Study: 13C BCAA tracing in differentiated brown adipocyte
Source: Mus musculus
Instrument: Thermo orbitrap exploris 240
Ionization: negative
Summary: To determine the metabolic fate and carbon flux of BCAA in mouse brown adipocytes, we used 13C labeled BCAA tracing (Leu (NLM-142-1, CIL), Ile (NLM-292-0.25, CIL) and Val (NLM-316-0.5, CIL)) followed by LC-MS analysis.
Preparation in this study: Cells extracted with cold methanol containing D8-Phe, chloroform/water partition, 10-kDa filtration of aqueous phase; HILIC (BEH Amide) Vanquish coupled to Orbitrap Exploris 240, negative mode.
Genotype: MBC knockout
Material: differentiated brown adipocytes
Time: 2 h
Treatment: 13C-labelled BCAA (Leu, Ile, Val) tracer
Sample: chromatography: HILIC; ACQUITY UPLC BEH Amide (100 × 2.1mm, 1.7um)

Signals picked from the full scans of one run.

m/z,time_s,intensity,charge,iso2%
121.9441,195,4.3e5,-,-
370.1075,195,4.2e5,-,-
223.0824,195,4.0e5,1,-
260.0348,195,2.5e5,-,-
176.0387,195,2.4e5,-,-
192.9586,195,2.1e5,-,-
173.0041,195,2.0e5,-,-
182.9500,195,1.7e5,-,-
173.8857,195,1.5e5,-,-
223.0289,195,1.4e5,-,-
350.0812,195,8.7e4,-,-
367.1077,195,8.1e4,-,-
176.9811,195,8.1e4,-,-
168.8576,195,7.2e4,-,-
190.0258,195,7.0e4,-,-
303.0811,195,6.6e4,-,-
194.9556,195,6.4e4,-,-
317.1011,196,6.5e5,1,29
323.1074,196,5.7e5,-,-
130.9573,196,4.0e5,-,-
226.0125,196,3.4e5,-,-
128.9992,196,3.3e5,-,-
150.8867,196,3.3e5,-,-
152.8837,196,2.9e5,-,-
130.9963,196,2.2e5,-,-
228.0282,196,2.1e5,-,-
171.8887,196,2.1e5,-,-
481.2574,196,2.1e5,-,-
359.0835,196,2.0e5,-,-
229.0121,196,1.9e5,-,-
132.9544,196,1.6e5,-,-
161.0356,196,1.3e5,-,-
199.0017,196,1.3e5,-,-
225.0260,196,1.2e5,1,-
329.1528,196,1.1e5,-,-
301.0697,196,1.1e5,-,-
247.0217,196,1.1e5,-,-
210.8423,196,1.1e5,-,-
237.1009,196,1.0e5,-,-
168.9141,196,1.0e5,-,-
228.0096,196,9.8e4,-,-
154.8807,196,9.6e4,-,-
214.0293,196,9.1e4,-,-
231.0278,196,8.9e4,-,-
311.1018,196,8.8e4,-,-
268.8011,196,8.5e4,-,-
175.0013,196,8.5e4,-,-
340.0888,196,8.1e4,-,-
166.8605,196,7.8e4,-,-
254.9972,196,7.8e4,-,-
208.8454,196,7.7e4,-,-
212.0309,196,7.0e4,-,-
266.8041,196,6.8e4,-,-
226.8163,196,6.6e4,-,-
170.8332,196,6.6e4,-,-
170.9112,196,6.5e4,-,-
233.9183,196,6.4e4,-,-
231.0091,196,6.4e4,-,-
182.9301,196,7.1e5,1,43
108.9020,196,5.8e5,-,-
96.9221,196,4.3e5,-,-
332.0593,196,3.2e5,-,-
96.9698,196,2.7e5,-,-
163.8403,196,2.3e5,-,-
165.8373,196,2.2e5,-,-
171.8319,196,1.1e5,-,-
256.9943,196,1.1e5,-,-
98.9668,196,9.9e4,-,-
162.8425,196,9.6e4,-,-
204.8254,196,9.1e4,-,-
220.9711,196,8.3e4,-,-
110.8991,197,3.4e5,-,-
144.8697,197,3.2e5,-,-
148.8639,197,1.4e5,-,-
334.0563,197,1.1e5,-,-
127.0151,197,8.8e4,-,-
164.8396,197,8.6e4,-,-
197.0386,197,8.5e4,-,-
112.8961,197,7.4e4,-,-
210.0337,197,6.5e4,-,-
305.0968,198,8.5e5,1,-
140.9759,198,7.0e5,-,-
116.0040,198,4.4e5,-,-
167.8367,198,3.2e5,-,-
155.9112,198,2.7e5,-,-
341.0728,198,2.7e5,1,37
157.9082,198,2.0e5,-,-
211.1088,198,1.7e5,-,-
128.8922,198,1.2e5,-,-
217.1290,198,7.0e4,-,-
127.0168,199,8.5e5,-,-
509.2887,199,4.4e5,-,-
146.8668,199,4.0e5,-,-
118.0010,199,3.1e5,-,-
198.9347,199,6.5e4,-,-
129.0139,200,2.9e5,-,-
169.0072,200,1.7e5,-,-
171.0043,200,1.5e5,-,-
358.1270,200,1.2e5,-,-
287.0906,200,1.1e5,-,-
483.2731,200,2.2e5,-,-
97.9650,200,2.0e5,-,-
226.0047,200,9.1e4,-,-
99.9621,200,6.4e4,-,-
481.2573,201,3.4e5,-,-
202.0737,201,3.1e5,-,-
280.0366,201,8.5e4,-,-
296.1271,201,7.8e4,-,-
200.9318,201,7.6e4,-,-
202.0850,202,3.2e5,1,-
208.9346,202,2.6e5,-,-
229.1346,202,2.0e5,-,-
224.0075,202,1.7e5,-,-
210.9317,202,1.2e5,-,-
130.8893,202,1.0e5,-,-
286.9122,202,8.9e4,-,-
347.0814,202,6.9e4,-,-
800.6744,202,6.8e4,-,-
291.0756,202,6.6e4,-,-
371.1110,202,6.6e4,-,-
490.4896,202,6.5e4,-,-
225.0981,203,5.7e5,-,-
202.0729,203,2.9e5,-,-
269.0507,203,1.5e5,-,-
355.9840,203,1.5e5,-,-
250.9765,203,1.5e5,-,-
222.0105,203,1.4e5,-,-
199.9704,203,1.3e5,-,-
460.9925,203,9.9e4,-,-
212.0335,203,9.3e4,-,-
517.9896,203,7.1e4,-,-
436.4876,203,6.7e4,-,-
846.0187,203,6.7e4,1,80
641.6637,203,6.6e4,-,-
658.6660,203,6.6e4,-,-
847.3500,203,6.4e4,-,-
193.9791,204,9.2e5,-,-
197.9733,204,6.0e5,-,-
333.0916,204,3.0e5,-,-
330.4816,204,2.4e5,-,-
106.9228,204,2.2e5,-,-
328.4845,204,2.1e5,-,-
837.3411,204,1.9e5,-,-
354.9854,204,1.6e5,-,-
303.9799,204,1.6e5,-,-
464.9862,204,1.2e5,-,-
246.9824,204,1.2e5,-,-
783.6721,204,8.5e4,-,-
803.3370,204,7.8e4,-,-
435.4890,204,6.7e4,-,-
248.9794,205,2.0e5,-,-
499.6563,205,1.9e5,-,-
198.0176,205,1.6e5,-,-
692.6704,205,8.3e4,-,-
834.6789,205,7.7e4,-,-
428.3194,205,7.2e4,-,-
841.0023,205,6.6e4,-,-
265.1102,205,6.5e4,-,-
461.9908,205,6.5e4,-,-
89.9697,205,6.0e5,-,-
123.9493,205,3.6e5,-,-
125.9464,205,3.3e5,-,-
498.9906,205,2.4e5,-,-
329.4831,205,2.4e5,-,-
498.3249,205,2.3e5,-,-
356.9825,205,1.7e5,-,-
694.0020,205,1.7e5,-,-
695.9986,205,1.5e5,-,-
497.6593,205,1.5e5,-,-
331.4801,205,1.3e5,-,-
251.0402,205,1.2e5,-,-
91.9667,205,9.4e4,-,-
407.9887,205,8.5e4,-,-
110.9169,205,7.7e4,-,-
426.9880,205,6.9e4,-,-
489.4910,205,6.6e4,-,-
87.9726,206,8.8e5,-,-
144.9700,206,5.6e5,-,-
108.9198,206,2.1e5,-,-
695.3331,206,1.9e5,1,-
693.3362,206,1.2e5,-,-
357.9810,206,8.4e4,-,-
782.3410,206,7.7e4,-,-
427.6537,206,7.6e4,-,-
200.0980,207,2.7e5,-,-
74.9402,207,2.2e5,-,-
202.0940,207,2.0e5,-,-
301.9828,207,2.0e5,-,-
462.9893,207,1.8e5,-,-
463.9878,207,1.1e5,-,-
327.4860,207,1.0e5,-,-
281.0547,207,7.6e4,-,-
678.3305,207,6.4e4,-,-
802.0054,207,6.3e4,-,-
838.6726,208,1.6e5,-,-
127.9435,208,1.2e5,-,-
801.3398,208,6.7e4,-,-
295.1208,208,6.4e4,-,-
500.3221,209,1.5e5,-,-
500.9877,209,9.7e4,-,-
299.9857,209,7.4e4,-,-
305.9769,209,6.3e4,-,-
381.4872,209,6.3e4,-,-
202.0867,209,1.6e5,-,-
409.9858,209,1.2e5,-,-
837.5079,209,1.1e5,-,-
783.0067,209,1.0e5,-,-
273.0749,209,8.8e4,-,-
157.0273,210,8.7e5,1,38
121.0507,210,9.5e4,-,-
224.0280,210,9.4e4,-,-
835.0112,210,7.1e4,-,-
802.6709,210,6.9e4,-,-
221.0840,210,6.8e4,-,-
676.9996,210,6.6e4,-,-
640.9986,210,6.4e4,-,-
697.9963,210,6.2e4,-,-
288.0858,211,8.0e5,1,-
225.0244,211,3.6e5,-,-
181.0718,211,2.3e5,-,-
694.6675,211,1.8e5,-,-
236.0929,211,1.1e5,-,-
840.6696,211,6.3e4,-,-
659.3317,211,6.3e4,-,-
696.6646,212,1.2e5,-,-
784.3375,212,9.0e4,-,-
785.6688,212,7.5e4,-,-
136.8631,212,6.6e4,-,-
835.3443,213,1.0e5,-,-
697.3304,213,9.3e4,-,-
515.9926,213,8.9e4,-,-
677.6650,213,6.8e4,-,-
213.9753,213,6.2e4,-,-
229.1346,214,1.2e5,-,-
496.9936,214,1.0e5,-,-
835.5105,214,6.8e4,-,-
332.9162,214,6.6e4,-,-
838.0068,214,3.1e5,1,55
290.0829,214,2.7e5,1,-
836.6755,214,1.6e5,3,-
252.9417,214,1.5e5,-,-
838.5063,214,1.1e5,2,-
188.9516,215,7.6e5,1,69
176.0387,215,6.1e5,-,-
836.0096,215,2.0e5,-,-
170.9855,215,1.4e5,-,-
839.3384,215,1.3e5,-,-
134.8662,215,1.1e5,-,-
785.0035,215,9.9e4,-,-
836.5092,215,9.1e4,-,-
177.9985,215,8.7e4,-,-
179.0487,215,7.0e4,-,-
135.0759,216,4.5e5,-,-
132.8679,216,3.5e5,-,-
128.0354,216,2.6e5,-,-
134.8649,216,2.0e5,-,-
198.9545,216,1.9e5,-,-
120.0569,216,1.5e5,-,-
330.9191,216,1.5e5,-,-
116.0354,216,1.5e5,-,-
174.9642,216,1.4e5,-,-
212.9792,216,9.4e4,-,-
88.0040,216,9.2e4,-,-
136.8633,216,8.6e4,-,-
192.9456,216,8.1e4,-,-
281.2488,216,6.9e4,-,-
254.9387,216,6.2e4,-,-
162.9824,217,6.0e5,1,-
118.9926,217,1.8e5,-,-
168.9894,217,1.7e5,-,-
165.0193,217,9.9e4,-,-
158.9391,217,7.1e4,-,-
102.0197,217,6.3e4,-,-
166.0179,218,5.8e5,-,-
156.9123,218,4.0e5,-,-
170.0239,218,3.0e5,-,-
155.9112,218,2.6e5,-,-
157.9082,218,2.6e5,-,-
208.1286,218,2.6e5,-,-
267.0909,218,1.9e5,-,-
137.0357,218,1.3e5,-,-
172.0210,218,1.2e5,-,-
158.9092,218,9.4e4,-,-
202.1083,218,7.7e4,-,-
157.0619,218,6.9e4,-,-
160.9076,218,6.8e4,-,-
287.0906,218,6.4e4,-,-
365.0147,219,7.9e5,-,-
134.8947,219,7.1e5,-,-
255.2331,219,4.6e5,1,-
303.0855,219,3.9e5,1,31
323.0403,219,3.3e5,-,-
290.0632,219,3.1e5,-,-
169.8337,219,3.0e5,-,-
258.0555,219,2.9e5,-,-
358.1271,219,2.9e5,-,-
367.0116,219,2.7e5,-,-
283.2644,219,2.4e5,1,-
136.8917,219,2.3e5,-,-
287.0635,219,2.2e5,-,-
171.8887,219,2.2e5,-,-
329.0387,219,1.8e5,-,-
462.2991,219,1.7e5,-,-
128.9993,219,1.5e5,-,-
152.8837,219,1.3e5,-,-
325.0373,219,1.3e5,-,-
158.9105,219,1.3e5,-,-
360.1241,219,1.1e5,-,-
251.0803,219,1.1e5,-,-
171.8319,219,1.0e5,-,-
223.0219,219,1.0e5,-,-
131.0350,219,9.9e4,-,-
135.8949,219,9.0e4,-,-
130.9962,219,8.7e4,-,-
160.9355,219,8.4e4,-,-
308.0909,219,8.2e4,-,-
216.0176,219,7.9e4,-,-
558.3341,219,7.8e4,1,38
438.0742,219,7.5e4,-,-
192.0303,219,7.3e4,-,-
323.0227,219,7.2e4,-,-
194.9060,219,6.6e4,-,-
326.0402,219,6.1e4,-,-
436.2833,219,7.5e5,1,-
119.9470,219,7.4e5,-,-
129.0558,219,6.6e5,1,-
350.0586,219,1.7e5,-,-
330.1044,219,1.4e5,-,-
109.0408,219,1.4e5,-,-
137.9867,219,1.2e5,-,-
173.8857,219,1.2e5,-,-
194.0571,219,1.0e5,-,-
198.9077,219,8.8e4,-,-
256.0399,219,6.9e4,-,-
113.0245,219,6.2e4,-,-
159.0299,220,2.6e5,-,-
202.0732,220,1.9e5,-,-
521.2612,220,8.3e4,-,-
240.0362,221,8.0e5,1,-
155.0018,221,6.2e5,-,-
121.0692,221,3.3e5,1,-
177.0405,221,3.0e5,1,-
582.3783,221,2.4e5,1,-
237.0617,221,2.3e5,-,-
129.0194,221,1.9e5,-,-
585.3527,221,8.2e4,-,-
204.9245,221,7.8e4,-,-
385.1462,222,2.0e5,1,-
225.9267,222,1.4e5,-,-
204.0756,222,1.1e5,-,-
160.0440,222,9.2e4,-,-
106.0411,223,1.7e5,-,-
382.1717,223,1.1e5,-,-
356.1031,223,1.1e5,1,-
162.9399,223,9.1e4,-,-
275.1251,224,8.7e4,-,-
261.0552,224,8.6e4,1,-
298.1622,224,6.3e4,-,-
243.1116,224,6.1e4,-,-
74.0247,224,2.0e5,-,-
228.0434,225,3.5e5,1,32
250.0254,225,3.3e5,1,29
255.0624,225,3.2e5,-,-
277.0444,225,2.9e5,1,-
157.0367,225,2.7e5,-,-
557.3213,225,2.1e5,1,-
530.3023,225,1.6e5,-,-
385.1401,225,1.6e5,-,-
370.1141,225,1.2e5,-,-
127.0150,225,7.4e4,-,-
224.0332,225,7.3e4,-,-
223.0824,226,2.4e5,1,-
84.0091,226,9.3e4,-,-
244.1555,227,2.7e5,1,-
179.0381,227,1.1e5,-,-
199.0380,227,9.4e4,-,-
332.0384,227,7.1e4,-,-
395.0335,227,6.9e4,-,-
181.0507,228,7.1e5,1,-
103.0401,228,2.1e5,-,-
163.0513,228,1.3e5,-,-
478.2941,228,1.2e5,-,-
307.1514,228,7.8e4,-,-
281.1711,228,1.9e5,-,-
538.3518,228,7.8e4,-,-
464.3149,229,1.1e5,-,-
261.1096,229,7.3e4,-,-
462.2991,230,5.7e5,1,-
132.0294,230,2.2e5,-,-
201.0671,230,8.8e4,-,-
450.2990,231,1.4e5,-,-
238.0933,231,7.2e4,-,-
178.0510,232,3.2e5,-,-
274.0700,232,3.1e5,-,-
301.0891,232,3.1e5,1,-
276.0672,232,9.6e4,-,-
206.0207,232,7.2e4,-,-
346.0459,233,2.2e5,1,-
521.2613,233,1.9e5,-,-
284.0625,233,1.7e5,-,-
